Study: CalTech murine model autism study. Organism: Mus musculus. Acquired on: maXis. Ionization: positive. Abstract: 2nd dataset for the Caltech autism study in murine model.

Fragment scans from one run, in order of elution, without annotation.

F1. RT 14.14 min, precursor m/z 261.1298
strong (>30%): 261.131
medium (5-30%): 80.951 125.031 134.993 149.063 189.010 203.132 238.003 243.882
weak (<5%): 220.864 221.005

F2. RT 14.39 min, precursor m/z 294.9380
strong (>30%): 90.976 158.961 226.950
medium (5-30%): 82.919 115.957 183.109 211.176 226.916 227.956 237.113 255.127 275.000 293.116 293.167
weak (<5%): 135.100 234.054

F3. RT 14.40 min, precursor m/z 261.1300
strong (>30%): 261.130
medium (5-30%): 158.962 227.060
weak (<5%): 82.938 90.977 164.944 218.140 233.905 238.003 245.873

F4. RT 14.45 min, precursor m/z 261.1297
strong (>30%): 261.129
medium (5-30%): 90.979 178.125 238.001 240.004
weak (<5%): 132.091 169.808 192.022 202.941 203.051 218.920 220.852 221.083 222.861 238.869 243.884

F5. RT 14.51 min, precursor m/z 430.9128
strong (>30%): 158.961 226.954
medium (5-30%): 80.947 82.942 90.979 132.980 162.989 184.885 192.962 206.895 225.992 243.064 261.012 322.987 350.947 362.923 415.261 428.323 428.367 429.283 429.329
weak (<5%): 248.068 386.854

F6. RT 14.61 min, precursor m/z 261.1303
strong (>30%): 261.129
medium (5-30%): 82.945 161.091 163.063 238.005

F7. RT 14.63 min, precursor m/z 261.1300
strong (>30%): 261.129
medium (5-30%): 121.089 181.008 203.149 205.116 206.115

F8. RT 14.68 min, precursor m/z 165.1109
strong (>30%): 124.084 148.087 165.113
medium (5-30%): 118.966 123.862 124.166 125.084 142.963 143.995 149.066
weak (<5%): 136.083

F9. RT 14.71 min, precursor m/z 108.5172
strong (>30%): 98.010
medium (5-30%): 80.938 88.002 89.006 90.901 97.011 100.014 107.011

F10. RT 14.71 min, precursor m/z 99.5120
strong (>30%): 88.004 97.009
medium (5-30%): 77.963 78.999 92.954 96.978
weak (<5%): 89.002 98.007

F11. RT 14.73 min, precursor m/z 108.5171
strong (>30%): 96.010 97.000 98.013 106.014
medium (5-30%): 89.951 100.121

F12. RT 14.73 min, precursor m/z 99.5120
strong (>30%): 88.004 97.010
medium (5-30%): 89.001 98.006
weak (<5%): 74.935 77.997 91.874 96.009

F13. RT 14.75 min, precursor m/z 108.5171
strong (>30%): 98.013
medium (5-30%): 79.935 86.025 87.004 97.946 106.014 107.016

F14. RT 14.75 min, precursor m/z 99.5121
strong (>30%): 97.009
medium (5-30%): 74.936 79.000 88.004 89.004 98.005
weak (<5%): 97.031

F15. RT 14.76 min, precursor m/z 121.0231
strong (>30%): 97.008 100.013 101.945 106.016 109.015 112.009 112.964 118.018
medium (5-30%): 92.903 102.090 104.014 114.952 114.979 118.968

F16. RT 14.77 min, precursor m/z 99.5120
strong (>30%): 88.003 97.009
medium (5-30%): 79.000 96.009 98.008
weak (<5%): 87.004

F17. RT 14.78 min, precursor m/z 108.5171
strong (>30%): 86.007 87.005 96.008 98.014
medium (5-30%): 77.997 85.902 85.944 95.011 97.950 105.016 106.014 106.989

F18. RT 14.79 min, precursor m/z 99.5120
strong (>30%): 87.004 96.009 97.010
medium (5-30%): 88.004 98.007
weak (<5%): 78.998 90.949

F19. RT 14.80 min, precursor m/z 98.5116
strong (>30%): 87.003 96.009 97.009
medium (5-30%): 77.997 86.005 88.005
weak (<5%): 74.937 90.946 95.010

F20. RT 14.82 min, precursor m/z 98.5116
strong (>30%): 87.003 96.009
medium (5-30%): 77.999 86.005 88.006 95.011 97.009
weak (<5%): 90.946

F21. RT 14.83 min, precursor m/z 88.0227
strong (>30%): 86.007
medium (5-30%): 78.000 81.935 88.022

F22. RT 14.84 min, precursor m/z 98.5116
strong (>30%): 87.004 96.009
medium (5-30%): 86.007 90.945 97.009
weak (<5%): 77.999 88.004 95.011

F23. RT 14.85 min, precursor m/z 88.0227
strong (>30%): 86.007
medium (5-30%): 78.000 85.006 85.883 85.965

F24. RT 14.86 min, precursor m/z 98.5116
strong (>30%): 87.004 96.009
medium (5-30%): 77.998 86.006 90.946 95.011
weak (<5%): 97.010

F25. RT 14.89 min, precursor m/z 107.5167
strong (>30%): 86.008 93.021
medium (5-30%): 77.997 83.928 84.013 87.005 88.932 95.015 100.990 102.024 105.029

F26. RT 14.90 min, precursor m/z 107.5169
strong (>30%): 93.020 96.010 97.004 97.031 97.987 105.031
medium (5-30%): 86.008

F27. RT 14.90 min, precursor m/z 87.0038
strong (>30%): 84.014 87.004
medium (5-30%): 83.998

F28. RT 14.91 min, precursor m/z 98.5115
strong (>30%): 87.004 96.009
medium (5-30%): 77.998 86.006 90.947
weak (<5%): 95.012

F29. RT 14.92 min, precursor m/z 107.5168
strong (>30%): 84.015 86.007 93.020 95.011
medium (5-30%): 81.997 86.025 88.950 90.948 96.009 97.956 98.018 99.012 102.026 105.030 105.996

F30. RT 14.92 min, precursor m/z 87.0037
strong (>30%): 87.004
medium (5-30%): 77.001 85.009

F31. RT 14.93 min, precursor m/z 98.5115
strong (>30%): 87.004 96.008
medium (5-30%): 77.998 86.006 95.012
weak (<5%): 90.947

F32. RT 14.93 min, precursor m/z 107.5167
strong (>30%): 86.004 87.007 88.952 93.019 95.011 95.075 97.008
medium (5-30%): 79.022 88.931 94.019 96.013 102.015

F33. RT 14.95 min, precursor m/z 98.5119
strong (>30%): 87.004 96.009
medium (5-30%): 77.999 86.006 90.947
weak (<5%): 95.011 97.010

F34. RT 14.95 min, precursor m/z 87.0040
strong (>30%): 87.004
medium (5-30%): 84.959
weak (<5%): 77.998 81.937 83.904

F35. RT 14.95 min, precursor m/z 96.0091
strong (>30%): 86.006 87.004 96.009
medium (5-30%): 90.948
weak (<5%): 81.938 85.916 86.976

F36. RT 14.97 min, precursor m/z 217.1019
strong (>30%): 217.105
medium (5-30%): 134.956 177.005 215.083
weak (<5%): 92.952 114.976 131.974 133.927 149.011 151.937 158.935 164.963 165.004 166.946 168.990 169.930 174.997 176.951 178.953 179.817 183.946 185.038 196.964 203.957 205.949 206.991 208.879 210.977

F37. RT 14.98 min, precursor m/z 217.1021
strong (>30%): 217.105
medium (5-30%): 177.008 215.089
weak (<5%): 113.962 116.989 128.958 131.000 131.975 134.959 146.930 147.994 149.007 150.972 156.900 165.952 168.961 174.993 176.972 178.949 181.016 190.010 191.987 192.928 192.959 192.986 194.968 197.892 205.940

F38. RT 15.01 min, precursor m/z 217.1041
strong (>30%): 217.105
medium (5-30%): 92.903 133.969 134.956 148.998 196.956 197.885
weak (<5%): 74.935 90.943 90.960 94.896 100.942 116.984 124.967 125.069 128.928 128.955 136.964 152.943 152.967 159.006 162.875 167.000 169.951 179.872 196.014 197.944 215.089
